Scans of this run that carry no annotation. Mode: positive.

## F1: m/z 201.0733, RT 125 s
strong (>30%): 201.0735
medium (5-30%): 84.9606 118.9913 154.9619 161.0134 179.0210 180.0164
weak (<5%): 91.0408 136.9498 141.0837 142.9985 145.1053 148.9773 156.0987 177.9786 178.9989 181.0361 185.0925

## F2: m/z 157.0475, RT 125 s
strong (>30%): 157.0466
medium (5-30%): 87.0247 99.0415 102.9736 115.0305
weak (<5%): 116.0019

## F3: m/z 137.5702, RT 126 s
strong (>30%): 84.9604 102.9700
medium (5-30%): 95.0503 97.0121 120.9833 121.0909

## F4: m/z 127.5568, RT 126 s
strong (>30%): 94.8571

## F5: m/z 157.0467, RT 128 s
strong (>30%): 157.0471
medium (5-30%): 115.0042 116.0482 117.0462 133.0154 151.0275
weak (<5%): 97.0061 139.0722

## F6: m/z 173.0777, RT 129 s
strong (>30%): 173.0813
medium (5-30%): 113.0623

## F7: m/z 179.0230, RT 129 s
strong (>30%): 84.9585 96.0356 97.0074 118.9404 119.9418 133.0607 139.0532 143.0002 151.0294 161.0135 163.0239 179.0228

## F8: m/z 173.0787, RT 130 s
strong (>30%): 173.0775
medium (5-30%): 113.0603 118.0634 131.0674 133.0157 156.0091
weak (<5%): 151.0277

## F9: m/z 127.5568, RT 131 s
strong (>30%): 83.0686 109.1382 110.0642

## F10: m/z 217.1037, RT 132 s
strong (>30%): 217.1044
medium (5-30%): 149.0622 156.0390 158.1520 174.9897 176.9995 177.0209 177.1039 179.0207 191.0583 193.0740 194.0666 194.9898 195.0918 209.0286

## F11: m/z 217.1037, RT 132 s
strong (>30%): 217.1035
medium (5-30%): 135.0550 154.9609 156.1528 174.9885 176.9991 184.0569 193.0742 194.9863
weak (<5%): 170.0664 195.0448

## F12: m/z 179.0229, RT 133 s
strong (>30%): 84.9586 179.0235
medium (5-30%): 97.0076 121.1226 139.0159 143.0091 156.0338 161.0083 162.1387 163.0284 163.0959

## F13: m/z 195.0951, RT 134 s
strong (>30%): 99.0125 116.1546 127.0728 135.0356 136.0733 151.0857 152.0367 152.9964 153.0473 166.1153 171.0527 176.9822 179.0928 195.0986
medium (5-30%): 140.9860 176.0585

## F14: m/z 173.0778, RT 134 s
strong (>30%): 173.0777
medium (5-30%): 113.0761 123.0363 130.0289

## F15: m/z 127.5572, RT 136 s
strong (>30%): 127.0368
medium (5-30%): 127.0829

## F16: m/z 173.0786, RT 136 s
strong (>30%): 173.0812
medium (5-30%): 109.0281 116.0057 116.0519 116.0875 130.0378 133.0201 151.0334 154.0404

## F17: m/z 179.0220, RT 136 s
strong (>30%): 84.9628 96.0337 116.9819 129.0600 136.9489 137.0341 161.0120 163.0257 179.0241
medium (5-30%): 108.0383 131.9764 138.9867 152.0957 156.0335 163.1033 175.9931
weak (<5%): 78.9973 79.0922

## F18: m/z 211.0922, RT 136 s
strong (>30%): 127.0001 168.0282 169.0474 182.0408
medium (5-30%): 99.0005 132.0098 152.1056 154.1476 175.0933 211.0907

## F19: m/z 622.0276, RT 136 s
strong (>30%): 622.0271
medium (5-30%): 264.9391 269.9401 274.9491 287.9445 305.2599 310.8596 310.9767 410.7720 415.9702 435.8708 477.8469 502.8604 504.8483 505.8592 512.0991 514.7142 545.3182

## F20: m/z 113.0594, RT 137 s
strong (>30%): 85.0653 113.0603

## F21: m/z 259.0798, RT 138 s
strong (>30%): 174.9851 217.0305
medium (5-30%): 84.9618 156.9755 158.9698 162.9814 173.0102 175.9804 176.9817 179.0213 194.0016 194.9589 194.9866 198.9556 211.1587 219.0284 237.0399 257.1401

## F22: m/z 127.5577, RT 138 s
strong (>30%): 116.0483

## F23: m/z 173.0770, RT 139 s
strong (>30%): 173.0772
medium (5-30%): 95.0484
weak (<5%): 147.9768 153.0423 156.1379

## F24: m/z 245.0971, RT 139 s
strong (>30%): 162.0090 163.0268 179.0224 203.0336 204.0534
medium (5-30%): 125.9818 139.1544 145.9977 146.1041 161.0062 178.9698 181.0415 185.0784 186.0459 203.0668 205.0729 205.0988 243.0133

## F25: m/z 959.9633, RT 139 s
strong (>30%): 959.9675
medium (5-30%): 129.0509 403.1929 592.6744 648.7203 671.1633 746.8774 758.7596 768.7020 771.7829 776.8554 802.6179 951.1561
weak (<5%): 761.5852 765.7043 863.0784

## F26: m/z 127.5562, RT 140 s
strong (>30%): 82.0685

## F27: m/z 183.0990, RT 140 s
strong (>30%): 99.0021
medium (5-30%): 97.0055 99.0333 117.0186 141.0532 142.9620 177.9833 183.0993

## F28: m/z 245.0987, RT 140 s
strong (>30%): 245.1004
medium (5-30%): 161.0115 161.0601 162.0121 163.0453 176.9839 179.0171 181.0411 181.0547 184.1039 185.0553 186.0156 187.1077 204.0299 204.0595 205.0565 222.0242 234.1239

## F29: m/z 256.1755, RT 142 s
strong (>30%): 239.1497
medium (5-30%): 177.1077 185.1311 195.0144 195.1703 214.9800 234.0660 234.9520 237.0850 240.1502

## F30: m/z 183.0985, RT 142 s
strong (>30%): 99.0035
medium (5-30%): 117.0168 123.0126 141.0488 172.0309 183.0980
weak (<5%): 161.9827

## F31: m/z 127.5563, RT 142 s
strong (>30%): 99.0032

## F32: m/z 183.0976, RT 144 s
strong (>30%): 99.0026
medium (5-30%): 97.0056 123.0657 131.9769 140.0558 141.9548 146.0179

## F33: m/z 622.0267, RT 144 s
strong (>30%): 622.0311
medium (5-30%): 274.9301 289.9456 291.9414 331.9539 339.4035 370.8762 395.9641 422.3712 428.8373 477.9871 490.8016 528.9587 534.8109 540.0278 561.7570 565.0123
weak (<5%): 514.7860

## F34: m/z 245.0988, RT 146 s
strong (>30%): 162.0073 163.0318 181.0390 186.0465 245.1010
medium (5-30%): 101.0608 143.8278 145.0330 161.0125 177.0115 187.0246 203.0268 203.1454 204.0464 221.0429 223.1012

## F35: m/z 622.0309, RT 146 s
strong (>30%): 622.0339
medium (5-30%): 246.9229 248.9725 269.9388 287.9435 351.9588 372.8448 391.9731 453.9158 457.9483 484.3875 517.2065 518.7908 532.7962 540.0135 548.0128 570.5255 590.0574

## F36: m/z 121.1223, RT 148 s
strong (>30%): 79.0773 103.1130 121.1220
medium (5-30%): 84.9607 88.0230 102.9752 104.1137
weak (<5%): 105.0669

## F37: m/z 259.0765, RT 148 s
strong (>30%): 161.0114 174.9836 179.0225 194.9951 217.0361 219.0261
medium (5-30%): 107.0775 127.0772 147.1147 176.9760 177.0775 180.1455 199.0772 201.0379 203.0270 237.0402 257.1384 259.0746

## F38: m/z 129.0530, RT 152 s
strong (>30%): 129.0526
weak (<5%): 118.4091

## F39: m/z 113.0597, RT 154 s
strong (>30%): 113.0597 113.0800

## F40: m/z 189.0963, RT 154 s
strong (>30%): 80.0178 129.0515 135.9500 148.9862 174.0434 176.0613
medium (5-30%): 126.0605 130.0517 133.0150 135.0555 165.0571

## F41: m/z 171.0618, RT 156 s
strong (>30%): 171.0613
medium (5-30%): 107.0526 133.0107 135.0308
weak (<5%): 118.0967

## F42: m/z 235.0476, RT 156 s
strong (>30%): 96.0882 101.0587 118.0271 135.0328 149.1324 152.9995 153.0455 175.0668 189.0097 189.0525 192.9966 193.0459 193.0735 195.0832 207.0520 225.0925
medium (5-30%): 129.0500 151.0224

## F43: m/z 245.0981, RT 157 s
strong (>30%): 125.9831 143.9947 162.0070 181.0370 245.0972
medium (5-30%): 84.9582 135.1192 139.1151 163.0422 165.0611 166.9577 179.0222 185.0393 187.0806 199.0484 204.0483 205.0915 226.9483

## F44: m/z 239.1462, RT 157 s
strong (>30%): 75.0421 175.0933 175.1301 179.0553 180.1481 217.1217 223.1195
medium (5-30%): 180.0634 202.8389

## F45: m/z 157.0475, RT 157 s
strong (>30%): 157.0462
medium (5-30%): 105.0362 116.0492 133.0181
weak (<5%): 102.0948 115.9981

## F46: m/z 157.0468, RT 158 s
strong (>30%): 157.0479
medium (5-30%): 87.0271 97.0351

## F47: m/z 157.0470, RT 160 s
strong (>30%): 157.0462
medium (5-30%): 96.0332 99.0817 102.0918 114.0426 116.0486 120.9775 125.0539 128.0669 139.9598

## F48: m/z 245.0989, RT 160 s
strong (>30%): 181.0377 245.0991
medium (5-30%): 84.9584 85.9630 115.0736 116.9661 129.0536 138.9602 143.9980 160.9750 161.0204 162.0090 162.0289 163.0176 179.0242 202.9799 204.0607 205.0909

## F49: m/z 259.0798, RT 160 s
strong (>30%): 158.9682 161.0093 174.9857 176.9820 217.0299 219.0306
medium (5-30%): 143.0063 179.0196 194.9948 195.0193 198.1559 216.9805 217.1145 219.0008 241.0664 241.1639 257.1390 257.1911

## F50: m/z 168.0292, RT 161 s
strong (>30%): 78.0233 93.0753 96.0337 99.0317 115.0062 125.0524 133.0165 151.0285 151.0957
medium (5-30%): 107.0715 141.0652

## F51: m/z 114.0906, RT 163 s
strong (>30%): 114.0904
medium (5-30%): 113.0612

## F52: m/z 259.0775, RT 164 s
strong (>30%): 174.9837 176.9850 194.9888
medium (5-30%): 128.9718 156.9749 158.9668 159.0628 159.9655 175.9571 177.0104 179.0209 179.0460 193.0045 199.0181 203.0301 217.0304 219.0253 243.0568

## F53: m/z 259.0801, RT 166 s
strong (>30%): 161.0114 174.9853 176.9803 179.0234 194.9894 217.0336 259.0771
medium (5-30%): 140.9675 145.0148 156.9699 158.9778 193.9820 201.0849 209.1266 219.0263 220.1643 235.1073 239.1504

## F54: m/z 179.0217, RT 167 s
strong (>30%): 84.9608 97.0095 118.9440 139.0501 154.9629 161.0092 174.0544 179.0226
medium (5-30%): 102.9722 115.0039 119.0291 121.0435 136.9549 137.0350 151.1038 163.0282
weak (<5%): 155.1240

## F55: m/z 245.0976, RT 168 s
strong (>30%): 143.9935 162.0072 179.0228 186.1177 203.0300 245.0973
medium (5-30%): 113.9622 115.0163 126.9860 161.0108 164.0088 181.0484 185.0706 203.1037 205.0708 205.0900 227.1699 243.1150

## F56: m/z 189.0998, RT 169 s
strong (>30%): 96.0108 118.0615 147.0500 151.0300 174.0385
medium (5-30%): 129.0479

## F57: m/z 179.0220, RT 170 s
strong (>30%): 84.9593 97.0077 125.0532 126.0652 138.0537 139.0503 145.0173 161.0101 161.0794 162.0097 163.0293
medium (5-30%): 97.9866 100.9336 108.0400 141.9545 161.0458

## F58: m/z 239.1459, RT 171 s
strong (>30%): 117.0283 177.1114 179.1082 195.1210 223.1216 239.1441
medium (5-30%): 132.8690 136.9520 179.0106 181.0365 194.0689 197.0829 203.1750 211.0504 221.0244 221.0664 221.1199 221.1469

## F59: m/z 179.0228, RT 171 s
strong (>30%): 84.9611 163.0286 179.0266
medium (5-30%): 78.9961 97.0118 118.9444 119.0713 120.9874 137.0377 139.0346 139.0516 151.0964 154.9667 161.0226 163.0974 163.8469 163.8691

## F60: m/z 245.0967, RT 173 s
strong (>30%): 84.9618 143.0449 161.9990 163.0314 181.0407 203.0313 245.0989
medium (5-30%): 84.9808 97.0614 119.0759 125.9836 143.9890 144.0116 187.0779 199.0698 203.1169 219.0527 223.0837

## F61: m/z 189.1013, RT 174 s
strong (>30%): 105.0380 116.0001 118.0524 140.0331 151.0274 158.0867 165.0624 168.0741 174.0456
medium (5-30%): 113.0649 129.0461 149.0076 160.0867 177.0826

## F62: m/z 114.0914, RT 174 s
strong (>30%): 114.0913
medium (5-30%): 113.0541 114.0615 114.1249

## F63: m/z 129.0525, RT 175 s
strong (>30%): 129.0527
medium (5-30%): 100.0751 112.0744
weak (<5%): 84.9412

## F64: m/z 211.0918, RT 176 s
strong (>30%): 105.0322 126.9994 156.0610 168.0287 175.0913
medium (5-30%): 108.9894 150.0390 151.0513 169.0492 169.9893 182.0418
weak (<5%): 152.9809

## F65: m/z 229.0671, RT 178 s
strong (>30%): 229.0684
medium (5-30%): 83.0211 167.0239 170.9631 210.1573 211.1969 212.1184

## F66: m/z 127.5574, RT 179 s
strong (>30%): 99.0012

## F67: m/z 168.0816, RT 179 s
strong (>30%): 78.0225 97.0395 99.0121 105.0408 107.0694 115.0057 116.0112 117.0582 118.0461 125.0534 126.0628 133.0160 136.0718 150.0165 151.0269 151.1723 157.0558
medium (5-30%): 151.0971

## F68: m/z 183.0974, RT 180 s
strong (>30%): 99.0027
medium (5-30%): 84.9606 88.9487 101.0096 117.0156 123.0422 141.0482 142.0567 147.0095

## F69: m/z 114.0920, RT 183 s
strong (>30%): 114.0927
medium (5-30%): 113.0565 114.0580 114.1300

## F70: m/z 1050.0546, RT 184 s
strong (>30%): 129.0521
medium (5-30%): 130.0574 538.7759 920.6466 944.0082
weak (<5%): 669.2941 752.9247

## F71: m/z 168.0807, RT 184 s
strong (>30%): 96.0326 105.0387 113.0333 116.0489 125.0529 133.0178 151.0288
medium (5-30%): 78.0210 107.1131 108.0966 115.0134 117.0023 117.0559 126.0664 132.0091 132.0260 135.0371 153.0407

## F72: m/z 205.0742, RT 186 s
strong (>30%): 163.0293 181.0357
medium (5-30%): 84.9622 99.0006 101.0784 102.9688 105.0475 126.0632 132.9737 138.9868 144.9944 150.0097 162.0320 165.0007 169.0363 179.0210 199.0498
weak (<5%): 187.0541

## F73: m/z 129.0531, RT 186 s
strong (>30%): 129.0523
medium (5-30%): 96.0335

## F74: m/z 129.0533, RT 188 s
strong (>30%): 129.0540
medium (5-30%): 75.4941

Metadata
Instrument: maXis
Sample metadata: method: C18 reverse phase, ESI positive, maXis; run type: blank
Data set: Shiseido skin samples
Keywords: skin, beauty products
Accession: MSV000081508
